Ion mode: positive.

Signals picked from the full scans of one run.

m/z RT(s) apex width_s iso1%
445.332 503 2.7e3 4 -
229.142 503 6.7e3 13 -
677.557 503 3.2e3 11 -
633.150 503 2.7e3 2 53
745.559 503 5.5e3 14 -
846.540 503 2.5e3 6 34
149.081 504 4.3e3 162 -
621.435 505 5.4e3 5 -
217.107 506 5.5e3 2 -
305.158 506 2.8e3 77 -
776.585 507 6.0e3 3 28
236.070 507 4.0e3 10 -
406.263 508 3.9e3 17 -
229.139 508 6.6e3 3 -
217.104 508 5.7e3 7 -
737.516 508 4.9e3 4 41
147.931 509 3.3e3 43 -
721.647 509 2.6e3 5 49
708.505 509 1.6e4 11 43
693.489 509 7.6e3 4 38
792.582 509 4.7e3 5 -
649.466 510 1.4e4 4 35
665.461 510 5.1e3 7 -
280.099 510 6.4e3 1 -
393.215 510 6.2e3 2 -
312.322 510 3.5e3 1 -
133.064 510 2.9e3 64 -
229.142 511 7.2e3 4 -
471.332 511 3.4e3 21 -
383.279 511 3.4e3 8 -
607.394 511 2.8e3 11 -
685.436 511 7.5e3 10 39
199.189 511 4.9e3 2 -
584.488 511 4.8e3 4 38
556.456 511 1.8e4 4 31
512.429 511 6.0e3 4 31
425.214 511 3.6e3 44 26
628.515 511 3.1e3 4 36
473.362 512 7.1e3 5 25
427.304 512 5.1e3 53 -
540.462 512 4.9e3 4 33
229.139 513 6.9e3 2 -
229.142 514 6.4e3 2 -
199.188 514 4.7e3 48 -
280.098 514 2.6e3 7 -
236.073 515 4.0e3 12 -
638.612 515 3.0e3 4 47
766.571 515 1.2e4 12 38
229.139 515 6.3e3 1 -
149.022 516 8.8e3 3 -
413.473 516 7.5e3 2 -
429.240 516 4.6e3 3 25
121.028 516 3.0e3 3 -
167.033 516 2.5e3 3 -
166.106 516 4.5e3 30 -
229.142 517 6.3e3 3 -
689.558 518 4.3e3 8 -
166.103 518 4.0e3 21 -
621.437 519 2.9e3 8 -
401.343 519 2.7e3 3 32
149.081 520 3.9e3 117 -
459.303 520 5.6e3 3 28
248.055 520 3.7e3 141 -
229.142 522 5.8e3 5 -
361.239 524 2.6e3 4 -
321.314 526 8.0e3 3 25
550.628 526 7.7e3 4 38
236.073 528 2.7e3 3 -
220.023 528 4.8e3 82 -
463.378 529 5.4e3 2 29
485.360 529 2.7e3 3 -
664.458 530 2.7e3 5 -
707.536 530 2.5e3 8 -
312.326 530 8.3e3 4 19
463.378 533 5.0e3 3 30
485.359 533 3.3e3 3 32
441.297 533 3.2e3 7 -
419.314 533 2.7e3 7 29
520.509 535 1.2e4 6 -
706.536 535 6.5e3 23 -
560.497 535 4.7e3 3 36
521.511 536 4.1e3 6 -
166.101 539 3.6e3 3 -
393.213 540 6.7e3 2 -
280.100 540 6.1e3 3 -
136.021 541 4.1e3 171 -
236.073 541 3.1e3 18 -
217.107 542 4.8e3 11 -
444.330 542 3.1e3 28 -
217.101 547 4.3e3 3 -
229.139 549 4.3e3 4 -
147.932 549 6.4e3 65 -
625.396 549 2.5e3 3 -
229.142 550 4.4e3 3 -
217.107 551 5.3e3 2 -
806.558 552 4.6e3 2 -
754.535 552 3.2e3 26 -
405.265 553 5.3e3 2 -
149.931 553 7.2e3 66 -
217.104 553 4.8e3 3 -
